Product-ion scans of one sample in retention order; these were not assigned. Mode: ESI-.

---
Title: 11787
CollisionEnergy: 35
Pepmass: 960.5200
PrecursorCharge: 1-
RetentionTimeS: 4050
mz_array: [406.286, 519.831, 524.518, 541.440, 566.604, 594.694, 636.349, 654.533, 666.511, 724.381, 725.444, 734.524, 768.544, 784.346, 847.441, 848.783, 880.568, 885.638, 915.630]
intensity_array: [253, 130, 135, 275, 999, 224, 110, 384, 793, 219, 110, 294, 145, 110, 190, 355, 229, 652, 501]

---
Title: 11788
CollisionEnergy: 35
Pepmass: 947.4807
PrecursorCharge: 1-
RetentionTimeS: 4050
mz_array: [911.582]
intensity_array: [999]

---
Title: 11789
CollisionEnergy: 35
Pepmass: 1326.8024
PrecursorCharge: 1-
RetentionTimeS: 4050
mz_array: [967.483, 1165.645, 1283.018, 1284.492, 1306.317, 1308.511]
intensity_array: [193, 356, 424, 251, 444, 999]

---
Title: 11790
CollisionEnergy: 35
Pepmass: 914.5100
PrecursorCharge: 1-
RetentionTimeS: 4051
mz_array: [426.153, 437.365, 438.512, 440.340, 457.473, 458.473, 459.492, 460.482, 525.492, 526.485, 527.468, 528.413, 554.270, 615.457, 616.469, 617.455, 618.458, 704.507, 705.503, 706.516, 723.505, 724.446, 767.403, 768.657, 851.695, 852.582, 895.427, 896.568]
intensity_array: [42, 43, 129, 43, 186, 178, 155, 78, 45, 164, 222, 104, 48, 44, 170, 413, 336, 53, 185, 113, 147, 44, 113, 180, 194, 385, 649, 999]

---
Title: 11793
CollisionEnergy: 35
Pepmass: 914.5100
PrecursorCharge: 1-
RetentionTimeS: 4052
mz_array: [437.510, 438.726, 458.462, 459.423, 525.592, 526.468, 527.557, 528.460, 555.492, 573.352, 598.479, 599.462, 615.674, 616.542, 617.477, 618.569, 704.477, 705.393, 706.566, 722.437, 723.541, 767.537, 768.599, 850.378, 851.555, 852.571, 895.460, 896.487]
intensity_array: [72, 101, 234, 206, 79, 115, 193, 89, 48, 45, 53, 97, 175, 316, 565, 226, 75, 217, 110, 42, 59, 104, 77, 49, 284, 221, 999, 645]

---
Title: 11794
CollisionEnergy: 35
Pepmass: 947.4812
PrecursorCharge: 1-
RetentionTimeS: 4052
mz_array: [355.955, 647.532, 725.880, 748.997, 903.600, 929.404]
intensity_array: [959, 293, 999, 322, 323, 641]

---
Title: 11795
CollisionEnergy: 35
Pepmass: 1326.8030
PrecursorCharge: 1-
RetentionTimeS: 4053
mz_array: [1284.303]
intensity_array: [999]

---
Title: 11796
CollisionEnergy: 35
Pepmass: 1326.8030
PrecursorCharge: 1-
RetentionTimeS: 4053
mz_array: [661.121]
intensity_array: [999]

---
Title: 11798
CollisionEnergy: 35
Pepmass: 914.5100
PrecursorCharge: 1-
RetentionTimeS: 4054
mz_array: [438.424, 439.484, 440.516, 457.465, 458.482, 459.484, 460.498, 525.569, 526.500, 527.454, 528.543, 555.581, 573.392, 597.268, 598.484, 599.476, 615.473, 616.460, 617.416, 618.589, 705.544, 706.567, 767.632, 768.538, 851.490, 852.478, 895.457, 896.622]
intensity_array: [59, 43, 83, 135, 114, 173, 43, 46, 116, 155, 53, 61, 55, 43, 70, 122, 123, 298, 406, 319, 237, 51, 119, 64, 211, 259, 999, 693]

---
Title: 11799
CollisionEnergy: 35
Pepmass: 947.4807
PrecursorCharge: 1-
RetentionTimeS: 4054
mz_array: [607.356, 819.570, 859.977]
intensity_array: [600, 999, 650]

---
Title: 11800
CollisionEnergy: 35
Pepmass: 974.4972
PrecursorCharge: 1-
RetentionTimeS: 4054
mz_array: [419.094]
intensity_array: [999]

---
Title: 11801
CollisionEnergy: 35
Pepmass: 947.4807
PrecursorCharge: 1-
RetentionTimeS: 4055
mz_array: [607.589, 653.393, 713.052, 755.717, 803.388, 930.234]
intensity_array: [291, 999, 226, 228, 695, 186]

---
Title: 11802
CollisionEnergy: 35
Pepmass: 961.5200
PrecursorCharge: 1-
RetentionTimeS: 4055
mz_array: [551.402, 625.626, 639.364, 726.537, 752.725, 785.625, 797.723, 849.291, 869.425, 943.864]
intensity_array: [999, 346, 438, 452, 825, 179, 753, 825, 239, 489]

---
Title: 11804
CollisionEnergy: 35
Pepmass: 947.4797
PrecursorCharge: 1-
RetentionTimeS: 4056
mz_array: [603.878]
intensity_array: [999]

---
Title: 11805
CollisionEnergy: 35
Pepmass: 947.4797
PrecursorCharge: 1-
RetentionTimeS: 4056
mz_array: [653.497, 797.234, 803.487, 912.750, 918.676]
intensity_array: [999, 602, 894, 192, 173]

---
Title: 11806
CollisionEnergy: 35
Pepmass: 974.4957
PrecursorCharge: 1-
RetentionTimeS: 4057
mz_array: [812.656, 844.600]
intensity_array: [999, 992]

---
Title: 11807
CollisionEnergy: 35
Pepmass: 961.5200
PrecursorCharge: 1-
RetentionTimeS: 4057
mz_array: [361.121, 593.599, 594.509, 849.765, 872.673, 899.464]
intensity_array: [242, 455, 999, 157, 659, 213]

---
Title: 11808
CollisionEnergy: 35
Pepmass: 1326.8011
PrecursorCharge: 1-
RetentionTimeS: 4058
mz_array: [1265.857, 1284.890, 1309.838]
intensity_array: [485, 551, 999]

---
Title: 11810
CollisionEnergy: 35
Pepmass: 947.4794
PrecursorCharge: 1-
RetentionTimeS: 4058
mz_array: [279.963, 691.774, 930.670]
intensity_array: [582, 383, 999]

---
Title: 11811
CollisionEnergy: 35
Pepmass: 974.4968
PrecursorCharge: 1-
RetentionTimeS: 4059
mz_array: [501.629, 762.040, 930.747]
intensity_array: [193, 999, 195]

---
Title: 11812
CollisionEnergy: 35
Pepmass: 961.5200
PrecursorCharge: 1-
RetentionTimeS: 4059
mz_array: [360.058, 503.285, 596.658, 717.504, 846.808, 899.252]
intensity_array: [587, 474, 972, 805, 467, 999]

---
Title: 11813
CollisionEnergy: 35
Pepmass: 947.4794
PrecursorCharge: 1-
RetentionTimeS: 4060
mz_array: [325.407, 653.886, 820.624]
intensity_array: [753, 999, 879]

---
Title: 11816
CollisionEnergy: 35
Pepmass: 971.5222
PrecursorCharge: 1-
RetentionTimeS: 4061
mz_array: [611.643, 807.473, 953.743]
intensity_array: [999, 151, 499]

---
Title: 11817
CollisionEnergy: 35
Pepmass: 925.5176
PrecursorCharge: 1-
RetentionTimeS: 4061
mz_array: [407.434, 439.459, 441.402, 509.546, 537.483, 579.494, 581.414, 599.566, 717.536, 732.510, 735.588, 761.525, 779.512, 863.407, 907.548]
intensity_array: [12, 229, 80, 999, 28, 13, 239, 159, 173, 13, 22, 37, 97, 125, 640]

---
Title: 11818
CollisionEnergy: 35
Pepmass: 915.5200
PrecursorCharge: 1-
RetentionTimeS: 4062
mz_array: [437.474, 438.437, 457.550, 458.405, 459.525, 460.527, 525.615, 526.428, 527.570, 528.592, 554.455, 573.374, 599.518, 616.589, 617.437, 618.516, 619.583, 704.496, 705.418, 706.515, 724.700, 766.696, 768.546, 769.500, 852.532, 853.550, 896.519, 897.382]
intensity_array: [89, 144, 48, 120, 117, 179, 57, 104, 110, 140, 56, 43, 71, 236, 385, 499, 185, 94, 127, 147, 83, 43, 59, 78, 331, 95, 999, 386]

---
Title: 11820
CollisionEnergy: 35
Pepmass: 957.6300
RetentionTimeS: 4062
mz_array: [795.586, 939.848]
intensity_array: [199, 999]

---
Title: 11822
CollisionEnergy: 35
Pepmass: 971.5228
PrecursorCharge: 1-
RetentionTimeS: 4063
mz_array: [419.184, 585.832, 747.470, 791.430, 809.417, 909.649]
intensity_array: [268, 356, 422, 999, 365, 289]

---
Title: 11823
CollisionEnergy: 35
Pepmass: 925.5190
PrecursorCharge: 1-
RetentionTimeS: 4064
mz_array: [423.427, 439.499, 441.537, 509.479, 537.510, 581.439, 599.587, 617.557, 717.416, 735.534, 761.510, 779.494, 863.536, 907.509]
intensity_array: [22, 214, 99, 999, 57, 211, 126, 14, 140, 11, 13, 80, 193, 543]

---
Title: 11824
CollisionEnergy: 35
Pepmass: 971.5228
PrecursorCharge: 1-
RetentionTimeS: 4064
mz_array: [540.033, 612.011, 843.493, 910.581, 941.530]
intensity_array: [629, 999, 350, 323, 445]

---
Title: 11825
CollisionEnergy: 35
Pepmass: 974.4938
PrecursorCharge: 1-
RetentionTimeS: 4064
mz_array: [517.350, 679.461, 845.494, 859.478, 930.399]
intensity_array: [519, 685, 999, 795, 651]

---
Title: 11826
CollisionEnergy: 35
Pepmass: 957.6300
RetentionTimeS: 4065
mz_array: [552.262]
intensity_array: [999]

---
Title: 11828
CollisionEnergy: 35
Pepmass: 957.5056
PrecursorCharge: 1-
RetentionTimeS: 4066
mz_array: [523.863, 937.671]
intensity_array: [243, 999]

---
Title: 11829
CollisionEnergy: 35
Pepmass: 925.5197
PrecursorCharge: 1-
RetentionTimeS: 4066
mz_array: [405.380, 423.499, 439.510, 441.507, 509.528, 537.481, 581.414, 599.517, 617.571, 717.503, 761.592, 779.453, 863.561, 907.557]
intensity_array: [15, 14, 194, 126, 999, 42, 211, 118, 11, 140, 14, 48, 227, 558]

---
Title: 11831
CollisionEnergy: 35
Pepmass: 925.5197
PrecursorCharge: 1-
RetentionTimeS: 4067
mz_array: [391.420, 439.446, 440.373, 441.436, 442.524, 509.493, 510.462, 537.543, 538.563, 581.361, 582.419, 599.492, 600.478, 717.445, 718.465, 735.618, 779.447, 780.404, 863.496, 864.559, 907.478, 908.592]
intensity_array: [11, 184, 64, 135, 41, 999, 391, 84, 32, 202, 84, 114, 24, 155, 61, 25, 83, 35, 169, 71, 571, 260]

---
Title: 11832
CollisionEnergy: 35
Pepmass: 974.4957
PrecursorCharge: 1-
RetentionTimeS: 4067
mz_array: [632.559, 794.756, 866.483]
intensity_array: [282, 999, 829]

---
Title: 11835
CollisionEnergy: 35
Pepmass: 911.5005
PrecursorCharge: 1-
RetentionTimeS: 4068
mz_array: [409.354, 437.425, 453.298, 455.375, 457.494, 467.441, 469.662, 477.454, 497.526, 507.608, 525.526, 527.238, 553.493, 571.458, 597.406, 615.445, 633.626, 703.008, 703.611, 721.508, 747.509, 765.391, 849.440, 850.203, 893.452]
intensity_array: [25, 158, 11, 33, 420, 12, 11, 21, 16, 16, 313, 11, 89, 35, 95, 767, 15, 38, 276, 51, 50, 119, 354, 11, 999]

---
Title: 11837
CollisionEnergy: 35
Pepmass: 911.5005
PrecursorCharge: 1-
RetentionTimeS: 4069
mz_array: [435.209, 436.256, 437.477, 438.458, 457.528, 458.521, 479.411, 525.566, 526.611, 553.489, 571.539, 572.509, 597.443, 598.498, 615.486, 616.537, 703.425, 704.541, 721.466, 722.417, 747.885, 748.640, 765.589, 766.679, 849.489, 850.642, 893.504, 894.552]
intensity_array: [45, 34, 225, 92, 511, 124, 46, 357, 127, 74, 68, 65, 121, 69, 999, 430, 287, 160, 44, 58, 38, 34, 167, 104, 425, 209, 967, 680]

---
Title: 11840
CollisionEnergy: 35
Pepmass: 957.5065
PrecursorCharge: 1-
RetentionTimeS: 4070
mz_array: [445.498, 696.595]
intensity_array: [490, 999]

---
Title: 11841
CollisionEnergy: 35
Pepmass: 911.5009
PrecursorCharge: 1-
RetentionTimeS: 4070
mz_array: [343.349, 391.220, 425.475, 437.488, 455.128, 457.435, 469.406, 497.560, 499.412, 517.478, 523.627, 525.566, 527.450, 553.633, 571.562, 597.264, 615.470, 633.570, 703.417, 721.389, 747.677, 765.510, 849.576, 893.488]
intensity_array: [12, 23, 60, 207, 51, 447, 11, 40, 21, 15, 17, 230, 12, 52, 97, 84, 879, 47, 310, 69, 15, 178, 306, 999]

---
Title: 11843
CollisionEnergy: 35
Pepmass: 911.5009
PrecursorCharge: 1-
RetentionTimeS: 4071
mz_array: [425.690, 435.357, 438.432, 457.480, 458.559, 468.450, 479.687, 480.504, 498.363, 499.392, 525.499, 526.586, 527.470, 571.001, 571.641, 597.430, 598.543, 615.476, 616.469, 633.392, 703.578, 704.486, 765.556, 766.617, 849.559, 850.479, 893.458, 894.529]
intensity_array: [46, 45, 66, 258, 181, 32, 50, 48, 40, 36, 443, 152, 42, 70, 44, 202, 52, 691, 558, 37, 127, 180, 128, 76, 440, 299, 925, 999]

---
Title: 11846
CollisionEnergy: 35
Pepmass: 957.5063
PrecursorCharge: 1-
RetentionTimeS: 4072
mz_array: [914.805]
intensity_array: [999]

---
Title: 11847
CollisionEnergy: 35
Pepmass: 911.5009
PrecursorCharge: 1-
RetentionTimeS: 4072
mz_array: [375.295, 407.412, 435.257, 455.321, 457.477, 467.692, 477.759, 479.392, 497.241, 499.510, 525.492, 527.578, 553.563, 571.519, 597.488, 615.549, 634.841, 703.404, 721.559, 747.577, 765.537, 849.575, 893.452, 894.487]
intensity_array: [16, 23, 53, 34, 390, 15, 12, 13, 59, 32, 444, 20, 52, 58, 94, 685, 13, 275, 43, 102, 117, 295, 999, 50]

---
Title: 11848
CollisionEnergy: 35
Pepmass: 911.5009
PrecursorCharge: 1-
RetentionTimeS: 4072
mz_array: [407.834, 409.467, 437.495, 438.504, 457.426, 458.434, 479.483, 525.468, 526.497, 527.505, 528.442, 536.576, 571.444, 597.495, 598.362, 615.435, 616.439, 703.478, 704.580, 721.428, 722.556, 748.518, 765.570, 766.495, 849.487, 850.529, 893.483, 894.550]
intensity_array: [76, 54, 219, 102, 523, 324, 52, 372, 211, 45, 43, 59, 66, 110, 66, 999, 400, 267, 218, 50, 54, 102, 177, 127, 491, 415, 969, 893]

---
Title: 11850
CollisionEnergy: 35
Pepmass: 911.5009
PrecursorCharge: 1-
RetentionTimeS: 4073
mz_array: [435.226, 437.423, 438.506, 457.401, 458.486, 499.311, 525.383, 526.548, 527.469, 554.554, 572.529, 597.358, 598.371, 615.494, 616.429, 617.515, 703.675, 704.457, 705.562, 722.560, 749.372, 765.852, 766.520, 767.585, 850.532, 851.455, 894.526, 895.508]
intensity_array: [25, 81, 94, 147, 231, 44, 128, 264, 36, 40, 25, 28, 57, 269, 622, 135, 72, 179, 46, 31, 22, 32, 131, 45, 347, 119, 999, 362]

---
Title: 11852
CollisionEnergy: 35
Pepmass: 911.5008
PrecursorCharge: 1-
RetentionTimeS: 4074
mz_array: [437.366, 438.450, 439.392, 457.401, 458.464, 459.384, 525.566, 526.487, 527.592, 553.426, 554.337, 572.438, 597.305, 598.473, 615.656, 616.497, 617.516, 703.435, 704.453, 705.523, 722.229, 723.441, 748.879, 766.661, 850.476, 851.564, 894.456, 895.510]
intensity_array: [44, 165, 36, 153, 320, 79, 164, 235, 58, 31, 42, 48, 35, 119, 250, 547, 203, 82, 305, 101, 55, 46, 35, 145, 347, 180, 999, 467]

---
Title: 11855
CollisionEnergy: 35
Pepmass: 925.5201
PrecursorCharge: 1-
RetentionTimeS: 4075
mz_array: [407.443, 439.424, 440.530, 441.515, 442.450, 491.372, 509.458, 510.535, 537.628, 538.623, 581.302, 582.422, 599.518, 600.583, 617.438, 717.569, 718.599, 735.587, 736.519, 761.746, 779.487, 780.537, 863.419, 864.569, 881.525, 882.517, 907.463, 908.473]
intensity_array: [13, 207, 99, 128, 98, 12, 999, 673, 67, 34, 295, 180, 124, 74, 16, 116, 94, 27, 17, 11, 106, 102, 196, 134, 14, 14, 545, 438]

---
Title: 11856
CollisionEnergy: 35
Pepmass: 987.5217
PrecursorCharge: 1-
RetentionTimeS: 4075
mz_array: [387.248, 403.310, 428.928, 460.391, 519.575, 548.184, 612.775, 616.895, 661.636, 688.709, 774.307, 812.561, 813.730, 840.652, 881.878, 883.481, 886.565, 925.429, 934.702, 941.413, 942.666, 943.408, 951.667, 955.755, 956.688, 958.056, 969.490, 972.420]
intensity_array: [545, 490, 143, 86, 278, 266, 157, 117, 190, 320, 116, 70, 432, 401, 119, 397, 294, 88, 239, 271, 930, 470, 162, 124, 291, 128, 999, 413]

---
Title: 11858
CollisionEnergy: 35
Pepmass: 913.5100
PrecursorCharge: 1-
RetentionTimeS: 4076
mz_array: [435.221, 437.439, 438.472, 457.500, 458.443, 498.163, 525.410, 526.472, 527.573, 554.452, 572.452, 597.291, 598.371, 615.477, 616.458, 617.578, 703.401, 704.470, 705.552, 722.618, 765.993, 766.700, 767.490, 850.504, 851.506, 868.689, 894.464, 895.519]
intensity_array: [29, 78, 114, 185, 299, 40, 117, 260, 70, 49, 47, 28, 89, 301, 768, 199, 45, 202, 106, 87, 67, 127, 60, 459, 142, 34, 999, 487]

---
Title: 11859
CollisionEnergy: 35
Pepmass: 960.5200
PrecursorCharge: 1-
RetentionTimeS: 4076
mz_array: [566.460, 594.242, 648.236, 666.506, 680.545, 698.472, 724.153, 725.397, 797.475, 816.735, 846.310, 848.265, 942.515]
intensity_array: [198, 176, 160, 206, 244, 999, 607, 173, 460, 179, 328, 906, 436]

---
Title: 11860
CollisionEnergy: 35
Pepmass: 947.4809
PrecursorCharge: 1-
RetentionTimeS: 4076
mz_array: [685.288, 819.632, 822.799, 884.631, 916.325, 928.724]
intensity_array: [604, 690, 999, 224, 465, 890]

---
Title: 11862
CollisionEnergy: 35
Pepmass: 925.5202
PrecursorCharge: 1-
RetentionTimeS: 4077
mz_array: [440.492, 441.479, 442.517, 465.160, 509.520, 510.608, 537.458, 538.588, 581.396, 582.436, 599.544, 600.545, 717.509, 718.430, 736.575, 761.594, 779.482, 780.642, 863.490, 864.635, 907.518, 908.469]
intensity_array: [50, 97, 32, 10, 999, 238, 52, 17, 230, 67, 116, 43, 128, 46, 11, 12, 56, 34, 155, 80, 521, 180]

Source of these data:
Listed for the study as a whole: food metagenome, blank sample
Acquired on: LTQ-FT (Thermo Fisher Scientific)
Sample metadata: food: Natto; organism: food metagenome
Title: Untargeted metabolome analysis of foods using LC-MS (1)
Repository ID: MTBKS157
